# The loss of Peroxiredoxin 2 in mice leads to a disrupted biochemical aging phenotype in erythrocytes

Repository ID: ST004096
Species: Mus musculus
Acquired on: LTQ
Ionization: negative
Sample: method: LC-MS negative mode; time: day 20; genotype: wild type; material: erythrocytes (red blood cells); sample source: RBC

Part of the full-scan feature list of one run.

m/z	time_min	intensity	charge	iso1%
666.7	5.98	6.0e3	-	-
307.3	5.98	4.3e3	-	-
826.4	5.98	4.1e3	-	-
705.2	5.98	3.9e3	-	-
240.2	5.98	3.6e3	-	-
104.2	5.98	1.4e4	-	-
865.7	5.98	8.1e3	-	-
714.5	5.98	7.7e3	-	-
358.8	5.98	7.0e3	-	-
583.0	5.98	6.8e3	-	-
709.4	5.98	6.3e3	-	-
508.5	5.98	5.7e3	-	-
692.3	5.98	5.7e3	-	-
710.6	5.98	5.2e3	-	-
402.0	5.98	4.9e3	-	-
238.2	5.98	4.8e3	-	-
520.5	5.98	4.8e3	-	-
742.8	5.98	2.6e3	-	-
397.5	5.99	1.3e4	-	-
649.7	5.99	8.9e3	-	-
176.2	5.99	7.7e3	-	-
262.3	5.99	6.5e3	-	-
707.1	5.99	5.9e3	-	-
427.3	5.99	5.2e3	-	-
485.3	5.99	4.4e3	-	-
665.5	5.99	4.1e3	-	-
656.8	5.99	3.3e3	-	-
862.0	6.00	1.4e4	-	-
258.5	6.00	7.6e3	-	-
708.4	6.00	7.6e3	-	-
675.8	6.00	6.5e3	-	-
596.7	6.00	5.9e3	-	-
324.6	6.00	5.7e3	-	-
263.3	6.00	5.2e3	-	-
652.8	6.00	5.1e3	-	-
507.6	6.00	5.0e3	-	-
491.7	6.00	3.4e3	-	-
553.3	6.00	3.3e3	-	-
540.9	6.00	1.4e4	-	-
731.5	6.00	9.6e3	-	-
401.2	6.00	8.9e3	-	-
357.4	6.00	8.6e3	-	-
418.5	6.00	8.5e3	-	-
100.2	6.00	8.2e3	-	-
706.4	6.00	7.5e3	-	-
786.5	6.00	6.9e3	1	78
464.7	6.00	6.2e3	-	-
838.1	6.00	5.8e3	-	-
694.7	6.00	5.7e3	-	-
289.3	6.00	4.8e3	-	-
305.3	6.00	4.8e3	-	-
322.5	6.00	3.4e3	-	-
768.6	6.00	3.0e3	-	-
554.9	6.01	1.1e4	-	-
689.6	6.01	8.9e3	-	-
574.5	6.01	8.3e3	1	37
251.3	6.01	8.0e3	-	-
130.2	6.01	7.3e3	-	-
540.4	6.01	6.9e3	-	-
486.1	6.01	5.9e3	-	-
853.7	6.01	5.2e3	-	-
432.5	6.01	4.6e3	-	-
703.1	6.01	4.3e3	-	-
487.2	6.01	3.8e3	-	-
579.5	6.01	3.6e3	-	-
719.6	6.02	1.2e4	-	-
635.7	6.02	1.1e4	-	-
499.7	6.02	1.0e4	-	-
661.8	6.02	9.1e3	-	-
872.3	6.02	9.0e3	-	-
555.1	6.02	8.8e3	-	-
356.7	6.02	8.2e3	-	-
667.5	6.02	7.5e3	-	-
890.1	6.02	7.5e3	-	-
340.4	6.02	6.3e3	-	-
265.3	6.02	5.5e3	-	-
824.3	6.02	5.4e3	-	-
538.6	6.02	5.3e3	-	-
449.5	6.02	4.5e3	-	-
216.2	6.02	3.0e3	-	-
495.5	6.02	3.0e3	-	-
324.3	6.02	3.0e3	-	-
771.8	6.02	3.0e3	-	-
399.6	6.02	9.4e3	-	-
780.0	6.02	8.6e3	-	-
866.1	6.02	8.3e3	-	-
421.1	6.02	7.6e3	-	-
326.5	6.02	7.5e3	-	-
208.2	6.02	7.3e3	-	-
390.8	6.02	6.3e3	-	-
710.5	6.02	6.1e3	-	-
512.5	6.02	5.8e3	-	-
247.1	6.02	4.7e3	-	-
509.4	6.02	4.7e3	-	-
828.0	6.02	3.4e3	-	-
814.4	6.02	2.6e3	-	-
860.5	6.03	1.4e4	-	-
859.1	6.03	1.1e4	-	-
863.5	6.03	8.6e3	-	-
114.2	6.03	8.6e3	-	-
